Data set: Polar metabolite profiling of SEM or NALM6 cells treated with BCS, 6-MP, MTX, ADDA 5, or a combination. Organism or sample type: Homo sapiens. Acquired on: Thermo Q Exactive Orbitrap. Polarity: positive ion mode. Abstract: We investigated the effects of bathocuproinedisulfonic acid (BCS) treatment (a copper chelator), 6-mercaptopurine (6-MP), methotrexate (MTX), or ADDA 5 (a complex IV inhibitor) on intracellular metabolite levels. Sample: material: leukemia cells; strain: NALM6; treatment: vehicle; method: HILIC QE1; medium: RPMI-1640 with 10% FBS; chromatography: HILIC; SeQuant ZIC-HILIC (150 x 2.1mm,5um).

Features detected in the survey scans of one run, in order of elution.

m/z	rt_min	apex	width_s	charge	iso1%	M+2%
464.373	0.71	7.1e4	16	-	-	-
245.072	0.71	6.7e4	22	-	-	-
100.050	0.71	5.6e4	16	-	-	-
204.065	0.71	5.6e4	13	-	-	-
295.119	0.71	5.4e4	12	-	-	-
432.387	0.71	5.4e4	13	-	-	-
278.247	0.73	9.0e4	39	-	-	-
180.065	0.76	6.3e4	13	-	-	-
125.092	0.78	2.9e5	4	-	-	-
144.065	0.78	6.0e4	12	-	-	-
665.459	0.81	7.2e4	57	-	-	-
243.056	0.81	5.4e4	9	-	-	-
126.093	0.83	4.0e5	12	-	-	-
82.052	0.83	3.7e5	6	-	-	-
136.075	0.83	6.8e4	12	-	-	-
130.159	0.83	5.6e4	9	-	-	-
270.242	0.83	5.0e4	24	-	-	-
124.123	0.86	5.0e5	10	-	-	-
111.091	0.86	4.9e5	10	-	-	-
438.220	0.86	3.8e5	7	-	-	-
533.292	0.86	3.6e5	9	-	-	-
124.076	0.86	3.3e5	7	-	-	-
103.131	0.86	3.0e5	17	-	-	-
548.228	0.86	2.1e5	9	-	-	-
521.196	0.86	1.7e5	15	1	45	-
453.256	0.86	1.4e5	21	-	-	-
519.259	0.86	1.4e5	10	-	-	-
128.107	0.86	1.2e5	41	-	-	-
396.162	0.86	9.2e4	18	-	-	-
451.258	0.86	8.7e4	12	-	-	-
551.170	0.86	8.6e4	32	-	-	-
288.114	0.86	7.5e4	9	-	-	-
415.389	0.86	7.1e4	31	-	-	-
144.138	0.86	7.0e4	14	-	-	-
476.394	0.86	6.9e4	13	-	-	-
314.196	0.86	6.8e4	26	-	-	-
109.101	0.86	6.7e4	9	-	-	-
163.111	0.86	6.5e4	22	-	-	-
244.932	0.86	5.9e4	15	-	-	-
170.081	0.86	5.8e4	18	-	-	-
468.240	0.86	5.3e4	17	-	-	-
210.094	0.86	5.0e4	12	-	-	-
416.263	0.86	5.0e4	14	-	-	-
227.175	0.86	4.7e4	6	-	-	-
680.479	0.88	6.2e5	29	-	-	-
663.453	0.88	5.5e5	52	1	54	-
789.617	0.88	1.4e5	22	-	-	-
191.164	0.88	5.9e4	27	-	-	-
357.171	0.88	5.4e4	9	-	-	-
127.086	0.88	5.2e4	12	-	-	-
112.095	0.91	9.7e4	9	-	-	-
113.034	0.91	6.7e4	32	-	-	-
415.172	0.91	4.9e4	20	-	-	-
179.081	0.93	1.6e5	14	-	-	-
137.065	0.93	9.3e4	37	-	-	-
219.135	0.93	7.8e4	23	-	-	-
399.346	0.93	6.6e4	26	-	-	-
96.044	0.93	5.8e4	40	-	-	-
158.165	0.93	4.2e4	19	-	-	-
75.055	0.96	8.4e5	25	-	-	-
103.086	0.96	1.7e5	46	-	-	-
104.107	0.96	1.2e5	23	-	-	-
133.060	0.96	7.3e4	79	-	-	-
79.021	0.96	6.9e4	50	-	-	-
329.004	0.96	5.9e4	60	-	-	-
208.169	0.96	4.8e4	22	-	-	-
138.091	0.98	1.9e5	34	-	-	-
439.223	0.98	1.1e5	31	-	-	-
156.102	0.98	9.9e4	84	-	-	-
512.285	0.98	7.4e4	14	-	-	-
110.060	0.98	6.8e4	33	-	-	-
176.139	0.98	6.3e4	11	-	-	-
170.096	0.98	5.8e4	31	-	-	-
214.090	0.98	5.6e4	22	-	-	-
188.128	1.01	5.6e4	44	-	-	-
734.566	1.03	5.1e4	12	-	-	-
124.067	1.06	1.2e5	14	-	-	-
97.063	1.06	5.0e4	21	-	-	-
202.143	1.09	6.3e4	16	-	-	-
156.065	1.09	5.7e4	8	-	-	-
124.123	1.12	6.2e5	21	-	-	-
124.097	1.12	3.9e5	7	-	-	-
97.039	1.12	1.4e5	11	-	-	-
152.082	1.12	9.7e4	57	-	-	-
149.094	1.12	9.2e4	13	-	-	-
220.119	1.12	7.4e4	35	-	-	-
227.175	1.12	7.1e4	13	-	-	-
136.075	1.12	7.0e4	15	-	-	-
100.050	1.12	6.6e4	20	-	-	-
169.072	1.12	6.3e4	18	-	-	-
164.034	1.12	6.0e4	16	-	-	-
143.045	1.12	5.7e4	15	-	-	-
206.066	1.12	5.5e4	13	-	-	-
165.066	1.14	8.6e4	22	-	-	-
315.174	1.14	7.0e4	10	-	-	-
139.086	1.14	6.7e4	38	-	-	-
302.247	1.14	5.8e4	26	-	-	-
124.111	1.17	7.6e4	14	-	-	-
115.086	1.20	9.4e4	10	-	-	-
140.126	1.22	9.1e4	66	-	-	-
282.142	1.22	7.0e4	13	-	-	-
339.160	1.22	6.9e4	34	-	-	-
153.091	1.22	4.5e4	16	-	-	-
128.082	1.25	7.1e4	13	-	-	-
144.138	1.25	6.9e4	20	-	-	-
96.068	1.25	5.5e4	21	-	-	-
98.097	1.25	4.1e4	16	-	-	-
279.101	1.28	6.5e4	24	-	-	-
219.135	1.28	6.2e4	8	-	-	-
73.040	1.28	5.4e4	24	-	-	-
172.169	1.28	4.3e4	8	-	-	-
123.446	1.30	1.3e5	26	-	-	-
142.122	1.30	8.7e4	36	-	-	-
225.196	1.30	6.1e4	13	-	-	-
142.049	1.33	8.1e4	26	-	-	-
220.119	1.33	5.9e4	8	-	-	-
156.990	1.33	4.6e4	26	-	-	-
158.092	1.36	9.5e4	50	-	-	-
116.081	1.36	8.8e4	59	-	-	-
111.091	1.39	7.3e5	29	1	12	-
396.199	1.39	4.3e5	33	1	30	-
374.362	1.39	1.6e5	31	-	-	-
286.248	1.39	1.4e5	26	-	-	-
124.111	1.39	1.2e5	13	-	-	-
234.077	1.39	1.1e5	69	-	-	-
243.056	1.39	8.7e4	26	-	-	-
254.084	1.39	7.9e4	51	-	-	-
357.171	1.39	7.7e4	31	-	-	-
181.158	1.39	4.6e4	13	-	-	-
163.097	1.41	9.0e5	7	-	-	-
98.047	1.41	1.8e5	15	-	-	-
183.087	1.41	1.4e5	28	-	-	-
329.112	1.41	1.2e5	24	-	-	-
445.382	1.41	1.0e5	77	-	-	-
305.141	1.41	1.0e5	26	-	-	-
141.085	1.41	9.3e4	16	-	-	-
150.102	1.41	8.8e4	28	-	-	-
186.148	1.41	8.2e4	75	-	-	-
115.123	1.41	8.1e4	36	-	-	-
219.174	1.41	8.1e4	21	-	-	-
462.361	1.41	7.5e4	28	-	-	-
485.218	1.41	6.9e4	16	-	-	-
186.196	1.41	6.8e4	28	-	-	-
234.917	1.41	6.2e4	8	-	-	-
179.045	1.44	8.4e4	77	-	-	-
188.128	1.44	6.3e4	23	-	-	-
163.111	1.44	6.0e4	21	-	-	-
518.256	1.47	7.3e5	26	-	-	-
88.076	1.47	6.7e5	55	-	-	-
435.219	1.47	4.9e5	28	-	-	-
533.292	1.47	4.4e5	26	1	36	-
128.953	1.47	4.0e5	81	-	-	-
450.255	1.47	2.7e5	26	1	31	-
259.088	1.47	1.8e5	37	-	-	-
313.117	1.47	1.6e5	31	-	-	-
401.198	1.47	1.5e5	24	-	-	-
738.548	1.47	1.2e5	11	-	-	-
360.362	1.47	1.2e5	20	-	-	-
564.223	1.47	1.1e5	20	-	-	-
549.231	1.47	1.1e5	28	-	-	-
421.128	1.47	9.9e4	34	-	-	-
308.167	1.47	9.5e4	20	-	-	-
429.182	1.47	9.4e4	20	-	-	-
314.196	1.47	8.1e4	34	-	-	-
300.201	1.47	7.7e4	15	-	-	-
158.165	1.47	7.7e4	8	-	-	-
368.424	1.47	7.4e4	31	-	-	-
80.049	1.47	7.1e4	36	-	-	-
522.199	1.47	6.6e4	16	-	-	-
427.166	1.49	8.9e4	44	-	-	-
266.172	1.49	8.7e4	24	-	-	-
503.229	1.52	1.4e5	37	-	-	-
124.112	1.52	1.3e5	21	-	-	-
124.063	1.52	1.1e5	21	-	-	-
595.243	1.52	1.1e5	26	-	-	-
89.071	1.52	8.5e4	47	-	-	-
295.118	1.52	6.9e4	16	-	-	-
196.133	1.52	6.3e4	15	-	-	-
468.241	1.52	5.5e4	23	-	-	-
245.194	1.52	5.4e4	13	-	-	-
72.044	1.52	5.2e4	21	-	-	-
438.220	1.55	4.9e5	28	1	25	-
461.358	1.55	3.9e5	31	-	-	-
144.927	1.55	3.7e5	94	-	-	-
386.162	1.55	3.0e5	26	-	-	-
282.132	1.55	2.2e5	24	-	-	-
428.384	1.55	1.6e5	28	-	-	-
452.246	1.55	1.6e5	36	-	-	-
507.259	1.55	1.6e5	32	-	-	-
244.088	1.55	1.3e5	21	-	-	-
425.286	1.55	8.5e4	15	-	-	-
176.139	1.55	8.4e4	23	-	-	-
430.242	1.55	6.1e4	11	-	-	-
444.379	1.58	3.7e5	39	-	-	-
181.108	1.58	2.7e5	15	-	-	-
178.122	1.58	2.6e5	28	-	-	-
121.063	1.58	2.0e5	8	-	-	-
410.373	1.58	1.9e5	29	-	-	-
234.148	1.58	1.8e5	58	-	-	-
521.196	1.58	1.8e5	24	-	-	-
